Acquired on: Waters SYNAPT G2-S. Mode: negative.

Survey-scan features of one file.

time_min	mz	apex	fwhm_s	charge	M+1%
4.44	353.033	6.0e2	5	-	-
4.44	269.115	5.4e2	6	-	-
4.46	309.107	5.7e2	16	-	-
4.46	232.925	5.4e2	12	-	-
4.46	382.894	5.4e2	11	-	-
4.46	386.204	5.3e2	9	-	-
4.46	516.242	4.6e2	9	-	-
4.48	643.294	2.1e3	4	1	33
4.48	665.275	7.0e2	3	-	-
4.50	573.230	5.1e2	4	-	-
4.53	617.289	8.7e2	9	-	-
4.55	733.286	6.6e2	5	-	-
4.55	618.290	6.0e2	5	-	-
4.55	444.245	5.5e2	5	-	-
4.55	621.212	4.6e2	4	-	-
4.56	188.075	4.3e3	6	-	-
4.56	399.139	2.8e3	5	-	-
4.56	392.037	2.1e3	6	-	-
4.56	460.024	1.8e3	6	-	-
4.56	324.050	1.1e3	6	-	-
4.56	318.032	1.1e3	6	-	-
4.56	386.020	8.6e2	6	-	-
4.56	528.014	7.3e2	7	-	-
4.56	596.000	6.1e2	5	-	-
4.56	521.997	4.7e2	6	-	-
4.58	537.223	1.4e3	5	1	18
4.58	300.088	9.2e2	7	-	-
4.58	343.073	7.0e2	7	-	-
4.58	454.008	5.4e2	6	-	-
4.58	272.027	5.4e2	8	-	-
4.58	417.198	5.1e2	13	-	-
4.58	601.292	4.5e2	5	-	-
4.61	131.062	2.4e3	11	-	-
4.61	273.127	8.4e2	5	-	-
4.61	327.008	5.2e2	15	-	-
4.63	439.084	1.9e3	6	1	21
4.63	681.284	1.4e3	7	1	31
4.64	360.913	4.7e2	49	-	-
4.66	599.304	1.2e3	6	1	50
4.66	373.209	7.2e2	15	-	-
4.66	394.161	5.4e2	8	-	-
4.68	332.125	2.9e3	4	1	20
4.68	354.107	2.4e3	6	-	-
4.68	422.093	1.2e3	4	-	-
4.68	128.035	9.3e2	5	-	-
4.68	490.082	5.6e2	4	-	-
4.68	314.114	5.3e2	5	-	-
4.70	275.049	5.7e2	4	-	-
4.71	168.989	1.4e3	47	-	-
4.71	131.071	5.3e2	8	-	-
4.73	387.224	5.8e2	12	-	-
4.75	255.088	2.5e3	5	-	-
4.75	375.131	1.9e3	5	-	-
4.75	671.334	1.6e3	5	1	29
4.75	685.361	5.3e2	5	-	-
4.75	229.156	4.8e2	8	-	-
4.76	209.129	5.7e2	6	-	-
4.79	769.420	1.9e3	6	1	35
4.79	619.283	1.6e3	6	1	36
4.79	581.248	1.0e3	6	-	-
4.79	515.319	5.5e2	9	-	-
4.79	527.282	4.9e2	7	-	-
4.81	241.120	1.7e3	10	1	24
4.81	295.129	9.8e2	7	-	-
4.81	401.181	7.4e2	7	-	-
4.81	343.199	4.9e2	9	-	-
4.81	263.102	4.9e2	11	-	-
4.83	439.085	2.5e3	5	-	-
4.83	489.133	5.2e2	8	-	-
4.84	353.158	1.9e3	4	-	-
4.84	461.066	1.1e3	5	-	-
4.84	398.867	5.4e2	22	-	-
4.86	501.266	1.0e3	11	1	27
4.86	536.207	7.3e2	3	-	-
4.86	571.282	6.2e2	5	-	-
4.86	754.376	4.8e2	6	-	-
4.88	588.897	7.1e2	54	-	-
4.88	590.258	6.4e2	7	1	35
4.88	552.230	6.0e2	8	-	-
4.88	867.458	5.4e2	5	-	-
4.90	736.325	5.4e2	9	-	-
4.91	496.179	7.1e2	4	-	-
4.91	582.880	5.6e2	29	-	-
4.93	177.050	3.7e3	6	1	14
4.93	348.087	2.9e3	7	1	15
4.93	162.026	1.6e3	7	-	-
4.93	370.068	1.3e3	6	-	-
4.93	392.050	9.8e2	6	-	-
4.93	298.942	5.4e2	24	-	-
4.95	436.173	1.9e3	5	1	21
4.95	458.155	1.8e3	5	-	-
4.95	221.038	8.8e2	5	-	-
4.95	457.241	7.2e2	8	-	-
4.95	243.880	6.7e2	70	-	-
4.95	550.251	5.1e2	5	-	-
4.95	526.141	4.6e2	6	-	-
4.98	180.973	2.2e3	140	-	-
4.98	207.012	1.7e3	11	-	-
4.98	384.935	1.7e3	146	-	-
4.98	471.258	6.7e2	10	-	-
4.98	895.406	5.1e2	5	-	-
4.99	310.931	1.4e3	119	-	-
4.99	625.273	1.2e3	6	-	-
4.99	588.242	1.2e3	6	1	36
4.99	472.240	7.8e2	10	-	-
4.99	761.432	6.1e2	11	1	61
5.01	272.003	2.1e3	9	-	-
5.01	484.244	7.1e2	6	-	-
5.01	228.070	6.8e2	6	-	-
5.01	600.300	6.1e2	7	-	-
5.03	204.016	1.3e3	9	-	-
5.03	293.064	8.3e2	6	-	-
5.03	581.294	4.9e2	9	-	-
5.04	248.960	4.6e3	146	-	-
5.04	243.114	5.6e2	6	-	-
5.06	543.278	2.8e3	6	1	26
5.06	261.125	1.7e3	8	1	18
5.06	446.905	8.4e2	22	-	-
5.06	514.893	6.8e2	58	-	-
5.06	384.175	6.3e2	6	1	31
5.06	311.103	4.7e2	5	-	-
5.08	452.922	1.3e3	113	-	-
5.08	329.112	1.0e3	6	-	-
5.08	384.178	8.6e2	11	1	23
5.08	276.087	7.8e2	5	-	-
5.08	166.911	4.8e2	15	-	-
5.11	316.948	2.9e3	153	-	-
5.11	242.944	2.3e3	150	-	-
5.11	172.098	1.2e3	6	-	-
5.11	447.192	1.1e3	7	1	32
5.11	676.305	1.0e3	6	1	35
5.11	686.346	7.4e2	7	1	47
5.11	450.883	7.2e2	41	-	-
5.11	130.088	5.3e2	9	-	-
5.11	558.288	5.1e2	12	-	-
5.11	382.895	4.7e2	42	-	-
5.13	224.938	7.5e2	118	-	-
5.13	518.869	7.4e2	36	-	-
5.13	773.384	6.3e2	5	-	-
5.13	240.086	6.3e2	5	-	-
5.16	629.327	6.2e2	6	-	-
5.18	529.262	1.1e3	8	-	-
5.18	733.332	6.4e2	10	1	57
5.19	669.300	1.4e3	6	-	-
5.19	743.403	1.1e3	6	-	-
5.19	733.327	8.7e2	8	1	42
5.19	590.258	5.5e2	7	-	-
5.19	499.255	4.9e2	7	-	-
5.19	406.159	4.5e2	19	-	-
5.23	337.038	5.2e2	6	-	-
5.23	352.017	4.8e2	7	-	-
5.23	415.219	4.5e2	8	-	-
5.24	426.021	1.0e3	6	-	-
5.24	146.961	9.9e2	104	-	-
5.24	307.113	7.0e2	5	-	-
5.24	358.034	6.6e2	6	-	-
5.24	347.114	5.4e2	5	-	-
5.26	222.060	1.9e3	7	-	-
5.26	243.124	1.4e3	5	-	-
5.26	265.106	1.1e3	5	-	-
5.26	447.157	1.1e3	5	1	37
5.26	184.098	9.3e2	10	-	-
5.26	333.092	4.8e2	3	-	-
5.30	739.363	6.7e2	7	1	48
5.31	530.280	1.5e3	6	-	-
5.31	399.224	7.5e2	7	-	-
5.31	496.144	6.0e2	6	-	-
5.31	229.145	5.9e2	6	-	-
5.31	364.180	4.5e2	7	-	-
5.36	713.326	1.0e3	5	1	36
5.36	558.012	5.9e2	10	-	-
5.36	496.040	4.6e2	13	-	-
5.38	1039.517	6.4e2	8	-	-
5.38	258.077	6.2e2	4	-	-
5.38	610.027	5.7e2	8	-	-
5.39	406.071	1.9e3	10	1	18
5.39	218.082	1.6e3	7	1	15
5.39	336.109	8.3e2	4	-	-
5.39	631.168	7.1e2	5	-	-
5.39	968.475	6.1e2	5	-	-
5.39	843.393	4.6e2	8	-	-
5.41	158.119	3.2e3	8	1	13
5.41	338.083	2.8e3	8	1	16
5.41	495.193	1.6e3	6	1	33
5.41	474.058	1.6e3	10	-	-
5.41	130.087	1.5e3	8	-	-
5.41	332.066	1.4e3	9	-	-
5.41	314.121	1.3e3	5	-	-
5.41	260.067	1.3e3	8	-	-
5.41	428.053	1.2e3	6	-	-
5.41	542.045	1.2e3	8	1	19
5.41	400.053	9.9e2	6	-	-
5.41	286.061	9.8e2	9	-	-
5.41	354.047	9.6e2	8	-	-
5.41	563.179	8.2e2	8	-	-
5.41	610.034	7.6e2	12	-	-
5.41	422.036	7.0e2	9	-	-
5.41	360.065	6.6e2	8	-	-
5.41	490.022	6.2e2	7	-	-
5.41	678.020	5.6e2	5	-	-
5.41	279.233	5.4e2	15	-	-
5.41	318.147	5.0e2	7	-	-
5.41	292.078	4.9e2	10	-	-
5.41	468.041	4.6e2	9	-	-
5.43	400.220	6.7e2	7	1	38
5.43	757.370	6.0e2	4	-	-
5.44	359.124	1.0e3	5	-	-
5.44	381.107	5.6e2	4	-	-
5.46	714.346	7.0e2	5	1	70
5.46	199.007	4.9e2	14	-	-
5.46	728.352	4.4e2	12	-	-
5.48	615.346	3.5e3	6	1	35
5.48	130.966	2.1e3	159	-	-
5.48	346.071	1.7e3	7	-	-
5.48	244.064	9.4e2	6	-	-
5.48	461.031	5.2e2	6	-	-
5.48	243.880	4.9e2	47	-	-
5.48	340.138	4.6e2	6	-	-
5.50	439.048	1.3e3	6	-	-
5.50	206.083	1.1e3	9	-	-
5.50	195.064	1.0e3	9	-	-
5.50	579.277	7.0e2	8	1	53
5.50	173.082	5.9e2	9	-	-
5.50	414.236	4.7e2	6	-	-
5.52	333.007	4.7e3	8	1	20
5.52	397.208	1.4e3	8	-	-
5.52	757.353	1.1e3	6	-	-
5.52	386.193	8.6e2	7	-	-
5.52	183.093	5.2e2	6	-	-
5.52	503.223	5.1e2	5	-	-
5.52	368.184	4.7e2	7	-	-
5.54	253.051	1.9e3	8	1	18
5.54	599.314	7.5e2	6	-	-
5.54	284.079	6.1e2	5	-	-
5.54	172.098	6.0e2	5	-	-
5.56	445.078	9.4e2	7	-	-
5.56	487.156	5.2e2	7	-	-
5.56	467.059	4.9e2	6	-	-
5.58	296.093	9.5e2	4	-	-
5.58	196.135	7.0e2	3	-	-
5.59	514.284	1.1e3	8	-	-
5.59	304.914	8.6e2	12	-	-
5.59	418.165	5.5e2	11	-	-
5.59	572.307	4.6e2	10	-	-
5.61	205.044	1.9e3	6	-	-
5.61	177.049	1.4e3	6	-	-
5.61	212.093	1.2e3	6	1	21
5.61	280.081	7.9e2	5	-	-
5.61	385.245	7.5e2	7	-	-
5.61	415.219	5.5e2	8	-	-
5.61	363.018	4.6e2	7	-	-
5.63	610.320	8.2e2	6	-	-
5.63	232.011	5.4e2	4	-	-
5.63	859.412	5.0e2	4	-	-
5.64	469.076	1.6e3	7	-	-
5.64	801.377	8.6e2	8	-	-
5.64	343.199	8.5e2	13	-	-
5.64	446.207	5.0e2	12	-	-
5.66	447.093	2.7e3	6	-	-
5.66	537.062	1.0e3	5	-	-
5.66	387.225	7.5e2	14	-	-
5.66	271.061	7.3e2	3	-	-
5.68	88.040	2.5e3	7	-	-
5.68	495.174	2.2e3	5	1	21
5.68	440.055	1.3e3	8	-	-
5.68	531.280	1.2e3	7	-	-
5.68	372.067	1.2e3	7	-	-
5.68	508.042	9.8e2	7	-	-
5.68	853.440	9.6e2	7	-	-
5.68	147.045	9.2e2	6	-	-
5.68	294.051	8.5e2	6	-	-
5.68	462.037	6.9e2	7	-	-
5.68	576.030	6.7e2	7	-	-
5.68	366.051	6.7e2	8	-	-
5.68	535.251	6.2e2	8	-	-
5.68	388.033	5.2e2	5	-	-
5.68	365.180	4.7e2	11	-	-
5.68	489.233	4.7e2	7	-	-
5.68	164.072	4.5e2	9	-	-
5.71	348.107	9.6e2	6	-	-
5.71	596.251	8.6e2	8	-	-
5.71	358.198	4.7e2	8	-	-
5.72	825.447	5.8e2	5	-	-
5.74	154.947	8.1e2	142	-	-
5.74	518.868	4.8e2	51	-	-
5.74	457.242	4.5e2	8	-	-
5.76	501.267	4.1e3	8	1	31
5.76	357.214	9.0e2	9	-	-
5.76	640.367	6.2e2	5	-	-
5.76	516.267	5.3e2	17	-	-
5.76	172.958	4.5e2	21	-	-
5.78	204.067	8.4e2	4	-	-
5.78	446.907	5.4e2	28	-	-
5.78	255.233	5.0e2	65	-	-
5.79	401.240	1.8e3	6	1	28
5.79	580.255	1.6e3	5	-	-
5.79	541.298	1.4e3	7	-	-
5.79	147.056	1.0e3	6	-	-
5.79	657.343	7.4e2	4	-	-
5.79	601.176	6.1e2	5	-	-
5.81	598.319	3.3e3	6	1	45
5.81	309.131	1.4e3	4	-	-
5.81	545.292	1.0e3	6	-	-
5.81	569.287	1.0e3	4	1	29
5.81	958.485	9.5e2	5	-	-
5.81	371.229	6.3e2	11	-	-
5.81	444.245	6.3e2	5	-	-
5.81	980.467	5.5e2	5	-	-
5.81	423.221	5.3e2	7	-	-
5.81	840.425	5.2e2	4	-	-
5.81	591.273	5.1e2	6	-	-
5.81	585.323	5.0e2	7	-	-
5.83	514.284	4.5e3	6	1	34
5.83	245.093	1.2e3	4	-	-
5.83	150.916	5.7e2	47	-	-
5.83	313.080	5.3e2	3	-	-
5.84	521.236	1.1e3	7	-	-
5.84	658.341	5.6e2	11	-	-
5.86	444.248	1.5e3	6	-	-
5.86	280.065	9.7e2	6	-	-
5.86	146.048	8.5e2	13	-	-
5.86	440.250	4.7e2	7	-	-
5.86	649.324	4.5e2	9	-	-
5.89	162.026	2.0e3	12	-	-
5.89	243.172	8.8e2	6	-	-
5.89	525.270	7.5e2	5	-	-
5.89	1030.527	6.4e2	9	-	-
5.91	131.062	2.0e3	10	-	-
5.91	325.058	1.6e3	6	1	20
5.91	390.994	1.3e3	10	-	-
5.91	746.335	9.0e2	8	1	42
5.91	349.056	8.4e2	4	-	-
5.91	465.233	6.7e2	8	-	-
5.91	262.958	5.5e2	5	-	-
5.91	231.022	5.4e2	8	-	-
5.92	388.995	2.0e3	10	-	-
5.92	343.091	1.5e3	7	-	-
5.92	443.251	1.1e3	8	-	-
5.92	177.049	8.6e2	11	-	-
5.92	716.301	7.3e2	4	-	-
5.92	379.214	6.8e2	5	-	-
5.92	526.279	5.3e2	13	-	-
5.92	433.113	4.9e2	5	-	-
5.92	265.119	4.7e2	5	-	-
5.92	385.185	4.5e2	3	-	-
5.94	666.254	2.9e3	4	1	25
5.94	734.240	1.8e3	5	-	-
5.94	178.020	9.7e2	4	-	-
5.94	367.012	8.8e2	8	-	-
5.94	281.249	5.0e2	60	-	-
5.96	447.092	2.7e3	5	1	23
5.96	351.018	2.0e3	7	1	17
5.96	469.076	1.6e3	5	1	27
5.96	523.177	1.1e3	5	-	-
5.96	427.256	7.2e2	10	-	-
5.96	683.373	6.6e2	6	-	-
5.96	977.482	5.6e2	4	-	-
5.96	372.999	4.7e2	8	-	-
5.98	270.078	3.0e3	4	-	-
5.98	591.161	8.8e2	5	-	-
5.98	659.151	6.2e2	4	-	-
5.98	361.223	5.3e2	7	-	-
5.98	405.212	5.3e2	17	-	-
5.98	741.412	4.7e2	11	-	-
5.99	636.243	2.0e3	4	-	-
5.99	679.374	1.2e3	4	-	-
5.99	704.230	1.0e3	4	-	-
5.99	415.218	6.3e2	4	-	-
5.99	826.429	5.0e2	5	1	70
6.01	599.315	4.0e3	6	1	23
6.01	650.257	2.0e3	7	1	31
6.01	718.246	1.4e3	3	-	-
6.01	786.231	8.6e2	3	-	-
6.01	455.249	6.5e2	7	-	-
6.01	421.208	5.6e2	4	-	-
6.03	604.265	1.9e3	8	-	-
6.03	536.280	1.6e3	6	-	-
6.03	484.287	9.7e2	5	-	-
6.03	381.193	7.1e2	9	-	-
6.03	596.250	6.2e2	10	-	-
6.03	526.247	5.8e2	32	-	-
6.03	389.031	4.5e2	8	-	-
6.04	257.082	2.1e3	8	-	-
6.04	754.408	2.0e3	5	1	34
6.04	506.270	1.5e3	5	1	37
6.04	343.025	1.3e3	8	-	-
6.04	359.020	1.3e3	9	-	-
6.04	497.275	6.7e2	6	-	-
6.04	596.244	5.8e2	8	-	-
6.04	427.007	5.1e2	7	-	-
6.04	413.241	5.0e2	10	-	-
6.04	494.993	4.9e2	6	-	-
6.07	928.357	3.5e3	5	1	40
6.07	996.344	2.4e3	6	1	47
6.07	696.358	2.1e3	6	-	-
6.07	439.100	2.0e3	7	-	-
6.07	1064.325	9.8e2	6	-	-
6.07	896.346	8.8e2	6	-	-
6.07	922.346	8.1e2	7	-	-
6.07	718.339	7.4e2	9	1	28
